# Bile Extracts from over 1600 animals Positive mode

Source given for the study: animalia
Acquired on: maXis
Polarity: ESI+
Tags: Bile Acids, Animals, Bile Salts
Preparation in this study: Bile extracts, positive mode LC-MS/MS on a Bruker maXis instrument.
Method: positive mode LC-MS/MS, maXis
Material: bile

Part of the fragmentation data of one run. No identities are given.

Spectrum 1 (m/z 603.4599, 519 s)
m/e = 100.1086 111.0411 127.0387 171.0610 174.0488 188.0626 199.0899 201.0776 203.1147 226.9538 231.0808 270.9530 317.1586 320.2233 321.2121 331.1941 337.1421 337.1693 370.2726 375.2921 445.3697 533.4195 600.3934 600.4546 601.1147 601.1838 601.3938 601.4760 601.5993 603.4614
Abundance = 2 3 3 2 2 2 4 3 2 2 2 2 4 2 3 2 2 2 2 2 3 3 3 9 2 9 5 13 2 100

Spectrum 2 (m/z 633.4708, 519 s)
m/e = 135.0064 155.0688 158.9573 185.0816 209.0790 212.0294 215.1797 223.1194 226.9512 262.0677 264.2733 267.1180 317.1786 349.2426 353.1613 355.2286 407.3159 447.3627 495.8739 507.3177 531.3848 533.3898 549.3942 575.4704 630.4932 631.4832 633.4716
Abundance = 4 4 3 3 3 4 3 3 11 3 5 5 3 4 6 3 4 4 3 5 4 4 4 3 7 15 100

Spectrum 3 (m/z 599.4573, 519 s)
m/e = 107.0767 158.9640 167.0505 200.9581 205.0680 226.9540 233.0090 279.1971 279.2232 283.2536 288.1434 300.0622 301.0557 303.0168 312.2914 315.1610 317.2066 318.2145 319.1472 319.2151 320.2297 329.2558 340.3552 341.3547 342.1915 354.2751 596.3948 596.6016 597.3649 597.4473 597.6033
Abundance = 20 41 29 38 17 16 17 17 17 18 17 16 21 17 19 20 68 28 17 100 64 18 27 18 16 19 31 81 40 50 29

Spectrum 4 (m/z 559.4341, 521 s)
m/e = 109.0955 127.0369 148.0079 153.0472 209.1257 216.9238 223.0838 226.9507 249.9041 254.1983 278.9290 287.2053 293.1259 361.2619 389.2714 459.3636 462.3232 491.3704 524.3599 556.5223 557.4440 559.4303
Abundance = 9 4 5 3 3 7 3 4 3 4 4 4 5 5 4 3 3 4 5 4 17 100

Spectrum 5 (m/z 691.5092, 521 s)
m/e = 148.0009 184.0762 184.8848 199.0544 216.9260 226.9498 257.1173 284.8062 294.9383 301.2065 320.8540 339.1924 361.0147 379.2498 411.2519 412.2755 413.2389 413.2718 417.2467 443.3822 485.3763 575.3923 577.4015 620.4265 621.4419 631.3974 688.5704 689.5108 691.5046
Abundance = 5 15 5 4 5 6 4 5 6 4 4 4 7 4 5 4 5 13 4 4 4 4 4 4 5 4 4 15 100

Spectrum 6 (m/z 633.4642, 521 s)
m/e = 127.0376 141.0778 158.9624 184.8878 195.1003 226.9536 235.1446 251.1201 254.2020 255.2285 264.2656 279.1219 305.2436 307.1984 311.2847 330.2107 331.2297 353.1263 369.9433 375.2164 569.4308 630.4827 631.4885
Abundance = 38 23 20 26 21 85 26 29 31 23 58 28 21 23 21 22 29 22 21 29 28 26 100

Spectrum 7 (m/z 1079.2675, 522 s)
m/e = 123.9049 216.9156 239.0923 300.0681 301.0539 355.0738 357.0670 361.0120 362.9170 371.1761 372.0931 373.1028 378.9240 430.0857 448.0874 581.2599 597.4575 685.4121 939.6207 940.6074 1077.0198 1077.1473 1077.2612 1079.2622
Abundance = 4 4 4 4 3 7 3 3 4 3 5 4 3 4 4 3 3 4 6 11 3 18 98 100

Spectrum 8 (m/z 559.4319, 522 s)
m/e = 145.1034 184.8933 200.9566 223.1551 226.9313 233.1430 264.1873 293.1324 305.0984 309.9306 392.2906 487.3588 540.4382 557.4042 557.4443 559.4255
Abundance = 6 6 7 6 6 6 6 6 5 5 5 5 6 16 19 100

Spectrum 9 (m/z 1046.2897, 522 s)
m/e = 147.0704 158.9548 223.0686 226.9500 239.0815 239.0990 240.0783 285.0152 295.1023 297.0740 299.0629 300.0501 301.0394 301.0769 320.9321 323.2020 355.0610 355.9574 356.0677 357.0672 358.0485 359.0297 361.0352 371.0438 371.0909 373.0699 374.0709 416.0545 429.0820 430.0866 431.1018 449.0914 547.4206 621.4642 798.5216 1046.2977
Abundance = 7 7 6 14 13 11 6 7 7 7 34 9 10 7 7 6 14 6 16 12 9 12 10 6 11 7 7 6 12 15 8 6 9 6 6 100

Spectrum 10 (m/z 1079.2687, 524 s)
m/e = 193.2010 226.9558 299.0672 301.0046 357.1859 371.1074 373.0979 406.1603 480.8000 482.2419 621.4417 673.0987 789.4448 827.5321 939.5873 939.6382 1077.0140 1077.0988 1077.2620 1077.7161 1079.2645
Abundance = 5 6 7 5 5 5 7 5 5 5 7 5 5 5 5 5 5 7 99 5 100

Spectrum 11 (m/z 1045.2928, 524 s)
m/e = 158.9679 167.0591 200.9508 225.0683 226.9519 239.0880 240.1021 241.0856 287.0022 297.0981 299.0564 300.0640 301.0540 346.9691 355.0670 356.0647 357.0169 357.0625 358.0654 359.0276 360.0354 371.0902 372.0862 373.0911 374.0690 416.0310 417.0445 429.0876 430.0947 431.0607 431.0830 445.1182 504.0992 512.0656 600.4951 1045.2977
Abundance = 9 11 11 7 12 52 8 16 10 9 47 24 9 9 32 42 17 20 14 29 13 8 10 12 10 9 10 14 12 16 16 8 9 8 8 100

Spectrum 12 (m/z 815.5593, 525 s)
m/e = 104.1093 149.0483 167.0567 184.0719 185.0459 185.0758 186.0822 207.9948 225.0454 226.9378 226.9541 239.0918 240.0993 264.2701 285.0082 299.0642 300.0587 355.0696 356.0333 356.0627 357.0568 359.0262 361.0268 373.0729 406.8825 415.0234 416.0366 609.4620 673.4941 757.4750 797.3558 812.5243 813.4798 813.5455 813.6846 815.5496
Abundance = 3 4 8 100 3 14 4 5 5 4 4 16 4 4 7 17 9 24 3 8 5 5 4 5 4 7 4 4 4 5 4 8 4 8 3 20

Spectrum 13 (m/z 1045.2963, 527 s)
m/e = 167.0535 168.0556 169.0517 221.0790 223.0701 225.0383 226.0456 226.9535 227.0254 239.0930 240.0896 241.0896 299.0574 300.0587 301.0639 355.0665 356.0656 357.0650 358.0636 359.0209 360.0053 360.9861 361.0196 362.0290 371.0901 372.0987 373.0577 373.1000 415.0220 416.0417 418.0321 429.0930 430.0987 431.0865 517.4402 1045.2955
Abundance = 9 8 11 9 7 7 8 17 6 26 8 12 22 15 13 27 14 24 12 24 7 7 13 9 10 12 10 7 7 11 6 7 8 19 7 100

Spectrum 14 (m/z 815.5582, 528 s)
m/e = 164.0048 167.0624 184.0244 184.0729 185.0767 226.9559 239.0967 299.0590 355.0645 356.0385 356.0762 357.0676 359.0283 373.0821 415.0357 472.9057 757.5192 812.5102 813.5242 813.6703
Abundance = 5 5 4 100 12 4 13 15 11 6 4 8 6 4 8 3 3 4 6 5

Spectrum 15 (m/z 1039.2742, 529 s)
m/e = 167.0552 169.0461 221.0829 223.0677 225.0407 226.0403 227.0210 239.0932 240.0935 241.0916 285.0041 295.0947 299.0583 300.0581 301.0678 303.0193 344.9791 354.9543 355.0662 356.0714 357.0599 359.0241 360.0332 361.0211 371.0926 372.1099 373.0794 374.0817 415.0296 416.0491 419.0077 429.0868 430.0879 431.0853 503.0728 503.1027
Abundance = 43 6 6 7 39 10 6 61 17 9 11 17 99 20 6 9 6 8 100 29 19 36 16 9 18 6 11 10 22 7 7 23 10 7 7 13

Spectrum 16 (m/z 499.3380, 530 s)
m/e = 99.0554 119.0494 158.9644 184.8866 226.8724 226.9504 231.1012 286.9525 426.1906 465.3575 499.3371
Abundance = 5 4 15 10 7 6 6 5 5 5 100

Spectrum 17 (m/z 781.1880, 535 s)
m/e = 146.9814 184.0731 185.0775 223.0618 224.0672 225.0488 285.0061 286.9952 299.0628 300.0455 301.0597 303.0171 355.0644 356.0702 357.0683 358.0683 359.0184 360.0243 361.0161 371.1025 372.1054 373.0716 373.0979 430.0893 431.0899 575.5026 781.1861
Abundance = 1 12 1 1 1 1 1 1 1 1 1 1 2 2 2 1 1 1 1 1 1 1 1 1 1 1 100

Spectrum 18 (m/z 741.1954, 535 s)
m/e = 149.0436 167.0546 169.0404 169.0619 200.9170 221.0837 225.0462 226.0457 226.9500 239.0556 239.0948 240.0983 241.0941 264.2388 264.2682 281.0507 285.0204 299.0601 300.0618 301.0625 303.0213 323.1922 341.0127 343.0023 344.9690 345.9725 355.0745 359.0290 360.0199 361.0203 415.0359 416.0312 417.0308 737.5331 739.4782 739.5260
Abundance = 9 47 5 5 4 7 17 7 6 5 35 6 7 4 5 11 7 100 26 10 9 4 5 5 19 6 13 41 14 12 14 8 5 4 11 18

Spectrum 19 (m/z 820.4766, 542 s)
m/e = 149.0123 158.9636 167.0559 184.0777 216.9167 226.9529 239.0915 273.9770 299.0652 300.0631 327.2296 355.0512 355.0763 439.3776 455.3369 524.2332 540.2391 541.2042 542.1282 542.1990 542.2512 543.2412 544.2663 617.3849 623.4641 633.5479 655.5671 657.5060 677.5490 741.4604 753.5482 759.4984 816.5256 818.4822 818.5947 820.4781
Abundance = 3 7 5 13 4 8 4 3 4 4 3 3 3 3 3 3 7 3 4 7 30 4 6 3 4 3 5 3 3 3 3 3 3 3 5 100

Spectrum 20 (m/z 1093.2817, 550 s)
m/e = 237.0759 299.0684 355.0680 356.0708 358.0642 360.0138 363.0216 371.0904 373.0689 429.0821 1091.0481 1091.1168 1091.2797 1093.2833
Abundance = 5 3 5 5 3 3 3 5 4 5 4 8 89 100

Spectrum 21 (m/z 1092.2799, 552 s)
m/e = 223.0636 224.0781 225.0463 226.9390 237.0820 238.0713 239.0609 239.0865 241.0985 285.0120 297.0861 298.0949 299.0642 300.0684 323.1990 355.0662 356.0728 357.0710 358.0588 359.0332 360.0159 371.0990 373.0486 373.0944 429.0883 430.0965 431.0910 445.1178 448.1136 503.4369 531.4417 599.4630 784.4265 858.4813 1090.7360 1092.2797
Abundance = 6 3 4 9 11 7 6 11 3 6 6 3 3 7 3 7 8 8 3 5 4 8 3 4 5 4 5 5 4 3 3 3 3 3 3 100

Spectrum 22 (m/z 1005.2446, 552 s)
m/e = 226.9551 299.0603 357.0732 358.0711 359.0311 374.0956 431.0844 1002.9759 1003.0192 1003.2482 1005.2411
Abundance = 5 3 6 3 3 3 3 4 3 92 100

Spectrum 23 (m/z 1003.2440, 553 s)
m/e = 158.9676 164.9072 223.0632 225.0467 226.9512 239.0954 242.8517 268.9664 299.0663 320.8677 324.8986 325.2153 326.2169 355.0676 356.0602 357.0515 357.9970 359.0198 360.0363 371.1050 372.1089 373.0243 373.1030 374.0996 429.1060 430.0829 431.0598 445.1156 481.1357 541.0479 720.4852 729.3476 798.4980 804.5415 820.4709 1003.2476
Abundance = 4 2 5 3 6 3 2 2 2 3 2 3 3 13 8 9 2 3 4 4 3 4 2 3 3 6 3 3 2 2 3 2 3 3 3 100

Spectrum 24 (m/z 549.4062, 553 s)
m/e = 95.0822 128.1145 137.1284 155.1467 158.9492 183.0765 206.8862 252.8662 296.3294 296.8873 298.3437 355.2827 356.2832 377.2539 383.3039 383.8938 384.3204 405.3212 506.3506 546.4529 547.3474 547.4061 547.4346
Abundance = 18 14 22 17 20 14 16 24 18 18 18 100 20 21 24 17 17 28 18 15 17 41 58

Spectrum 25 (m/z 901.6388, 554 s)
m/e = 158.9753 216.8820 216.9271 218.9192 226.9507 270.9807 291.2270 325.2028 327.1757 352.8296 353.2133 362.9128 389.2616 413.2412 441.2695 448.2411 517.4213 631.4905 770.4243 770.4722 781.5520 791.7762 840.4615 901.6268
Abundance = 4 6 9 5 17 6 6 5 6 5 4 5 5 5 4 5 7 5 5 5 4 5 6 100

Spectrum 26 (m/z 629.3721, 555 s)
m/e = 158.9669 184.8897 200.9440 218.9203 235.1354 317.1539 317.1782 318.1792 348.2592 446.3630 573.3823 585.4962 626.4962 627.4862 629.3757
Abundance = 4 2 3 2 2 4 3 3 3 2 2 2 2 6 100

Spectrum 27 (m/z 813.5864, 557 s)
m/e = 167.0563 184.0735 185.0793 200.9529 216.9179 225.0435 226.9545 239.0944 240.0522 240.0862 268.9420 281.0551 285.0001 287.0163 299.0610 300.0692 301.0762 305.1075 336.9258 337.1809 344.9760 355.0076 355.0682 356.0733 357.0601 359.0269 360.0182 361.0333 373.0789 415.0383 416.0387 429.0838 429.1099 675.5067 809.6730 813.5890
Abundance = 16 20 4 8 4 8 7 16 3 3 3 4 6 3 28 6 3 3 4 3 6 3 25 14 4 17 4 3 7 5 3 3 3 3 3 100

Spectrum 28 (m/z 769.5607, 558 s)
m/e = 137.0482 158.9692 184.0708 189.1255 201.0137 226.9004 226.9515 294.9459 362.8590 362.9182 413.3356 489.3667 507.8124 542.2483 543.2501 545.2226 767.6068 769.5635
Abundance = 2 2 8 2 2 3 25 3 4 4 2 3 2 15 3 2 2 100

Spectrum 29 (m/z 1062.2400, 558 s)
m/e = 158.9660 223.0667 225.0415 226.9516 258.9425 285.0068 297.0872 298.0896 299.0644 300.0659 301.0529 312.9260 355.0739 356.0609 357.0668 358.9866 359.0250 360.0023 360.0348 362.9262 371.0909 372.0941 373.0822 374.1000 375.0829 429.0788 431.0771 445.1505 447.1450 447.9019 553.4085 623.4610 770.4633 822.4764 1060.6031 1062.2332
Abundance = 11 15 8 16 6 9 9 7 10 8 8 6 39 20 24 6 18 7 12 9 15 20 16 5 10 8 9 6 6 9 5 6 8 9 8 100

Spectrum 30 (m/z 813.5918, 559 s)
m/e = 149.0372 158.9610 167.0590 184.0750 185.0724 200.9536 216.9191 221.0912 239.0916 240.1035 270.9720 294.9460 299.0623 300.0557 301.0720 336.9263 355.0724 356.0726 357.0418 357.0676 359.0310 360.0433 373.0819 413.2350 418.9943 420.0071 445.8976 461.2013 461.9629 526.2132 675.4734 756.5511 809.5311 810.5947 811.6005 813.5875
Abundance = 7 8 13 44 6 19 8 7 17 7 6 6 37 7 9 9 41 8 6 6 12 6 7 7 10 7 6 8 6 7 6 7 6 6 9 100

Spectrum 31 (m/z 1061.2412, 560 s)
m/e = 223.0626 224.0634 225.0299 225.0503 226.9483 227.0421 285.0001 294.9442 297.0814 299.0607 300.0620 301.0578 354.9845 355.0677 356.0659 357.0246 357.0591 358.0661 359.0295 360.0196 361.0244 362.0034 371.0938 372.1022 373.0837 373.1038 374.0912 375.0710 429.0594 429.0947 430.0724 430.9182 431.0881 445.1038 770.4639 1061.2380
Abundance = 9 6 6 5 12 4 4 4 11 15 9 9 5 38 14 5 15 5 10 6 8 4 20 10 9 9 7 4 5 11 8 4 6 6 5 100

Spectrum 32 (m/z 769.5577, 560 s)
m/e = 135.0058 158.9659 184.0508 184.0731 200.9347 206.0637 216.9302 226.9512 294.8998 300.1303 308.2575 362.9307 430.9094 515.4165 531.3677 542.2479 543.2504 553.5217 560.4593 567.4349 627.5317 628.4574 767.5484 767.6004 769.5565
Abundance = 3 20 3 4 3 4 3 26 3 3 3 6 4 3 3 20 7 3 3 4 3 3 4 3 100

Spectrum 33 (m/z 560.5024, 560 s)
m/e = 158.9557 162.0361 280.9925 299.1280 354.0524 557.4182 557.4709 558.4717 560.4965
Abundance = 5 2 3 2 2 6 4 9 100

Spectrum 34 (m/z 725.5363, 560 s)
m/e = 158.9627 208.0626 216.9195 226.9554 320.8712 337.2498 347.1985 352.8766 430.3135 526.2381 528.4116 553.3271 560.5023 587.4346 657.5483 658.5002 659.5224 660.5056 666.4843 685.3761 685.4341 686.4442 722.5664 723.5030 725.5316
Abundance = 2 4 2 5 1 2 1 2 2 2 2 1 4 1 2 2 1 2 1 2 6 3 1 2 100

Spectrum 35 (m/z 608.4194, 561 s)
m/e = 134.9930 158.9624 162.1355 197.0536 200.9547 226.9544 252.2818 270.9754 278.8491 457.2618 463.3014 541.4277 569.3876 570.3865 605.4221 605.4948 608.4180
Abundance = 3 2 1 1 12 1 1 2 1 2 1 2 5 2 1 1 100

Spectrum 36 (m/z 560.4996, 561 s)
m/e = 158.9604 200.9528 218.9218 335.1112 359.2184 368.8612 518.3938 557.4371 558.4833 560.4979
Abundance = 5 4 5 4 4 4 4 7 7 100

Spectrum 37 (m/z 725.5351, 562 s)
m/e = 126.0222 134.9985 146.9816 158.9728 180.0600 200.9543 208.0800 216.9197 218.9250 226.9257 226.9550 241.1972 294.9411 337.2440 375.2477 528.9766 539.4882 557.3834 560.3995 560.5080 659.5032 685.4279 686.4344 687.4435 722.5333 723.5178 723.5865 725.5298
Abundance = 3 2 3 2 2 6 2 6 4 3 5 2 2 6 2 2 2 2 3 7 3 7 5 3 2 2 2 100

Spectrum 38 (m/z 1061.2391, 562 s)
m/e = 216.9292 221.0876 223.0669 225.0400 226.9543 281.0400 285.0055 297.0880 299.0493 300.0510 301.0661 302.0521 352.8969 355.0701 356.0694 357.0669 358.0683 359.0265 360.0305 361.0221 371.0492 371.0992 372.1018 373.0974 374.0780 375.0788 429.0298 429.0863 430.0878 430.9119 431.0885 432.0759 445.1216 446.1041 447.1106 1061.2344
Abundance = 7 5 10 5 16 4 7 10 15 9 12 4 8 42 25 22 9 17 9 5 6 27 12 16 5 11 5 16 7 4 6 4 9 7 7 100

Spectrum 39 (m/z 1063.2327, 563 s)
m/e = 158.9615 223.0616 225.0639 226.9533 285.0000 299.0644 301.0521 355.0684 356.0755 357.0260 357.0655 358.0682 359.0206 359.0704 360.0318 371.1072 372.0985 373.0573 373.1053 374.0915 375.1038 429.0851 430.0780 447.1171 794.5587 1061.0754 1061.2303 1063.2351
Abundance = 5 3 3 7 3 4 4 8 6 3 5 4 6 3 3 7 3 3 5 4 3 3 5 3 3 10 88 100

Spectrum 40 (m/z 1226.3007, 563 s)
m/e = 224.0617 225.0428 226.0473 239.0880 240.0908 281.0540 284.9995 299.0589 300.0447 355.0681 356.0715 357.0675 358.0634 358.9809 359.0150 359.9897 360.0302 361.9560 371.1105 372.0902 373.0525 373.0934 374.0712 429.0963 430.0793 431.0883 445.0963 445.1349 446.1128 447.0910 447.1330 504.1096 505.0929 1091.2675 1093.2305 1226.3027
Abundance = 4 4 3 4 4 3 4 11 5 13 10 11 3 3 5 3 5 3 10 6 4 12 5 6 8 9 5 4 9 4 4 4 6 3 3 100
